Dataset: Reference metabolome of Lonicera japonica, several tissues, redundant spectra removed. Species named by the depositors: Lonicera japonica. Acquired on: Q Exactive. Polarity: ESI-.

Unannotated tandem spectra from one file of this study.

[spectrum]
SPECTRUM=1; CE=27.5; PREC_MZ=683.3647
Product m/z;Height
59.013;25.71
71.013;13.50
93.033;14.10
133.028;16.39
135.044;15.50
150.068;14.50
162.068;34.11
177.091;13.50
179.034;12.70
191.056;31.49
374.062;14.79
375.069;33.30
491.206;12.10
683.366;100.00

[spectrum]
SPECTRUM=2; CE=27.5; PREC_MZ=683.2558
Product m/z;Height
67.018;2.50
71.013;2.10
85.028;6.40
87.007;3.50
93.033;12.90
111.044;1.90
135.044;9.00
161.023;4.70
173.045;5.10
179.034;8.80
191.055;100.00
192.059;3.90
353.087;14.10
683.256;16.80

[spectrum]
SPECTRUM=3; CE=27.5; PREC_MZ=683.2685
Product m/z;Height
87.008;25.71
93.033;46.09
133.029;58.11
135.044;46.41
173.045;24.80
179.034;41.60
191.055;67.82
200.008;28.59
201.017;17.80
351.072;25.81
374.062;68.70
375.069;87.50
491.205;81.20
683.266;100.00

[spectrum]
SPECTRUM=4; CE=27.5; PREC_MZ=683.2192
Product m/z;Height
59.012;3.20
71.013;3.50
93.033;9.70
101.023;2.50
105.033;3.40
133.029;9.50
173.045;31.01
177.018;100.00
178.022;5.10
191.055;5.50
347.171;6.40
521.162;18.30
521.224;17.90
522.162;3.20

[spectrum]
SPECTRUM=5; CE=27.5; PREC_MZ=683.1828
Product m/z;Height
85.028;6.70
87.008;3.20
93.033;15.20
133.028;5.30
135.044;16.39
155.034;4.10
161.023;5.20
179.034;10.20
191.055;100.00
192.059;3.40
317.087;3.80
353.088;30.81
395.098;5.60
683.182;5.60

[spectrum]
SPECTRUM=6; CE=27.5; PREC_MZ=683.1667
Product m/z;Height
59.012;21.70
68.997;10.70
71.013;29.20
85.028;9.70
87.007;49.29
101.023;29.81
115.003;54.49
121.065;12.70
123.044;9.60
155.034;16.50
175.024;100.00
177.055;13.90
191.055;18.30
507.137;11.80

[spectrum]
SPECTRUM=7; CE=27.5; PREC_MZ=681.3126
Product m/z;Height
59.013;33.69
69.033;37.89
71.013;32.69
89.023;24.40
97.028;46.90
135.044;33.59
191.055;100.00
193.050;49.29
209.117;33.11
307.191;58.98
325.202;51.81
373.113;56.49
449.219;27.91
681.316;50.68

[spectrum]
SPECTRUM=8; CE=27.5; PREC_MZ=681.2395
Product m/z;Height
59.013;12.20
71.013;11.60
85.028;13.10
93.033;53.08
119.049;90.48
137.023;11.80
155.107;22.09
163.039;53.71
173.045;100.00
191.055;71.39
199.097;17.00
209.118;11.80
507.187;55.08
681.240;42.99

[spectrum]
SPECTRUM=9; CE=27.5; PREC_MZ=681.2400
Product m/z;Height
59.013;8.30
67.018;3.40
71.013;3.50
85.028;7.40
87.007;4.40
93.033;21.70
135.044;23.10
161.024;8.00
173.045;7.00
179.034;15.41
191.055;100.00
192.059;3.80
353.087;7.60
681.240;46.51

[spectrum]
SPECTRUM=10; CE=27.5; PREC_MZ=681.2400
Product m/z;Height
67.018;1.60
85.028;5.10
87.007;2.80
93.033;11.80
111.044;1.70
127.039;1.50
135.044;7.60
161.023;4.10
173.045;4.20
179.034;8.30
191.055;100.00
192.059;3.80
353.087;11.00
681.239;12.40

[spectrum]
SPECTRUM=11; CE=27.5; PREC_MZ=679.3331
Product m/z;Height
59.012;100.00
61.987;38.79
68.997;6.30
71.013;3.90
73.028;2.10
95.013;6.90
101.023;11.90
123.044;13.40
155.034;20.00
225.077;3.40
245.190;3.50
249.186;16.89
263.201;9.40
291.196;5.20

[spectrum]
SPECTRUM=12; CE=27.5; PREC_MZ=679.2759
Product m/z;Height
65.002;1.60
107.013;2.80
121.028;1.90
133.028;5.00
151.003;5.00
152.995;1.80
175.039;2.00
199.040;2.00
227.035;1.70
256.038;3.30
284.033;54.59
285.040;100.00
286.044;7.50
679.276;78.71

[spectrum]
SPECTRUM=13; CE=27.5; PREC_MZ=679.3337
Product m/z;Height
68.997;17.60
93.033;16.20
95.013;34.11
101.023;32.79
123.044;59.18
135.044;12.40
155.034;100.00
173.045;8.40
191.055;15.10
225.076;14.90
291.197;13.50
309.207;18.80
643.275;12.30
679.335;27.91

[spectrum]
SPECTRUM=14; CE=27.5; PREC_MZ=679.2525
Product m/z;Height
68.997;20.30
71.013;11.90
93.033;57.81
95.013;33.01
101.023;38.89
123.044;61.28
135.044;40.31
155.034;100.00
173.045;26.39
191.055;52.39
225.076;12.90
291.197;20.80
309.207;27.59
643.275;44.70

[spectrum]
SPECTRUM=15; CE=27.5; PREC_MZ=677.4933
Product m/z;Height
81.033;6.70
83.049;16.20
125.071;1.10
191.055;3.60
207.150;1.60
224.177;2.90
225.160;11.80
333.230;0.90
367.272;1.10
433.319;1.50
450.343;1.50
451.329;6.10
659.487;1.50
677.497;100.00

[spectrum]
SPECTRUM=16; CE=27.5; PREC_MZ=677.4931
Product m/z;Height
81.033;6.70
83.049;18.80
125.071;1.20
191.055;2.60
207.149;1.20
224.176;3.00
225.160;12.81
333.229;0.90
367.271;1.10
433.318;1.50
450.346;1.50
451.329;6.70
659.487;1.50
677.497;100.00

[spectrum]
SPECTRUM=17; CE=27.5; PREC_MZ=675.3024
Product m/z;Height
61.987;30.69
78.958;56.01
85.028;14.60
87.008;17.20
93.033;85.60
134.036;22.60
135.044;87.30
152.995;29.30
173.045;38.21
179.034;20.80
191.055;100.00
209.118;20.50
483.238;15.91
675.296;96.29

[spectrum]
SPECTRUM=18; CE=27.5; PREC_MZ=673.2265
Product m/z;Height
71.013;20.80
89.023;20.70
93.033;25.90
119.049;100.00
135.044;34.30
152.011;26.61
155.107;17.40
163.039;26.10
167.034;30.00
181.049;40.99
191.055;61.82
199.006;38.70
215.001;27.00
341.140;24.60

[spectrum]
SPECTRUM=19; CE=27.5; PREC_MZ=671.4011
Product m/z;Height
149.060;6.70
150.068;47.90
161.023;15.91
163.076;11.40
164.083;6.20
179.107;14.20
191.055;12.40
311.056;5.00
329.233;6.40
359.077;5.40
448.319;10.30
463.343;13.31
509.348;32.10
671.401;100.00

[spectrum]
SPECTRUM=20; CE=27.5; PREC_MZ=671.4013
Product m/z;Height
150.068;56.98
163.076;11.90
164.084;10.60
179.107;24.50
191.055;21.11
207.102;9.10
209.118;14.10
225.113;7.10
299.223;9.10
479.337;10.20
491.337;8.20
508.340;4.20
509.348;10.90
671.403;100.00

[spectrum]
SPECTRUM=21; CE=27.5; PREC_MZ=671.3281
Product m/z;Height
59.012;10.20
83.049;7.70
109.065;26.90
163.112;19.49
207.102;71.68
209.118;100.00
210.121;7.40
225.113;32.20
227.128;13.60
253.092;10.20
461.203;14.20
635.306;11.70
653.318;16.00
671.328;26.49

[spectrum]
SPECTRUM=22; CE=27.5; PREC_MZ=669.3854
Product m/z;Height
149.060;6.70
150.068;44.31
163.076;9.60
164.083;6.40
178.099;3.40
179.107;15.20
327.217;6.20
446.304;8.40
461.326;12.50
489.320;2.70
506.324;3.80
507.332;27.59
508.336;4.50
669.385;100.00

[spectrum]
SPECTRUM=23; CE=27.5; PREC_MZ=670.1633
Product m/z;Height
61.987;100.00
191.055;2.40
255.029;1.10
284.033;3.30
299.056;4.50
607.167;6.70
608.169;1.00

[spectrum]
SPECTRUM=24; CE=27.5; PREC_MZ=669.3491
Product m/z;Height
59.012;5.30
71.012;4.30
83.049;3.70
101.023;3.70
195.138;9.80
205.123;10.00
209.118;83.20
210.121;4.90
223.133;100.00
224.137;5.70
227.128;14.10
235.082;4.60
253.093;11.20
459.223;10.60

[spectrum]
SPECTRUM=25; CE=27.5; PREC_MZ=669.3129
Product m/z;Height
59.012;22.71
71.013;18.10
109.065;35.60
125.096;23.90
163.112;17.90
191.055;17.00
207.102;76.32
209.118;31.59
225.113;38.50
415.212;22.80
607.275;20.10
625.286;46.41
651.302;100.00
669.310;39.60

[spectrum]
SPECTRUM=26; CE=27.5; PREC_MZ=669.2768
Product m/z;Height
59.012;52.39
85.028;2.60
177.018;2.10
191.055;6.80
313.109;4.00
385.128;5.50
487.161;18.10
488.165;2.60
490.182;2.20
502.184;9.60
505.207;7.30
517.208;100.00
518.211;14.00
609.255;4.50

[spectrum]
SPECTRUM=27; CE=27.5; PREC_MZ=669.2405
Product m/z;Height
59.012;11.30
119.049;100.00
145.029;11.00
155.107;23.90
163.039;65.48
166.026;10.60
181.050;35.11
191.055;29.39
199.097;17.90
218.058;10.70
233.082;11.60
447.166;25.29
507.187;72.12
508.191;10.10

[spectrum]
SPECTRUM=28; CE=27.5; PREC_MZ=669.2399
Product m/z;Height
59.012;4.90
87.044;4.80
119.049;100.00
137.096;3.90
145.029;6.90
155.107;19.70
163.039;51.71
191.055;18.70
199.097;15.10
241.108;4.60
283.118;6.20
343.140;9.60
507.187;54.30
508.189;7.10

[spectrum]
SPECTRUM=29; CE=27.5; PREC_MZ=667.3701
Product m/z;Height
59.013;27.91
71.013;17.40
89.023;12.90
101.023;11.90
113.023;5.40
150.068;9.90
162.068;43.90
163.076;7.80
177.091;17.40
191.055;10.90
281.176;5.50
309.208;5.70
489.272;12.00
667.371;100.00

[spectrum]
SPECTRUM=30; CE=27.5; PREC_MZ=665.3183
Product m/z;Height
59.013;35.30
69.033;35.60
71.012;24.00
89.023;25.00
97.028;46.29
101.023;11.70
149.060;18.20
191.055;11.70
193.050;38.70
291.197;24.30
309.207;100.00
373.114;35.60
433.223;34.01
665.321;28.39
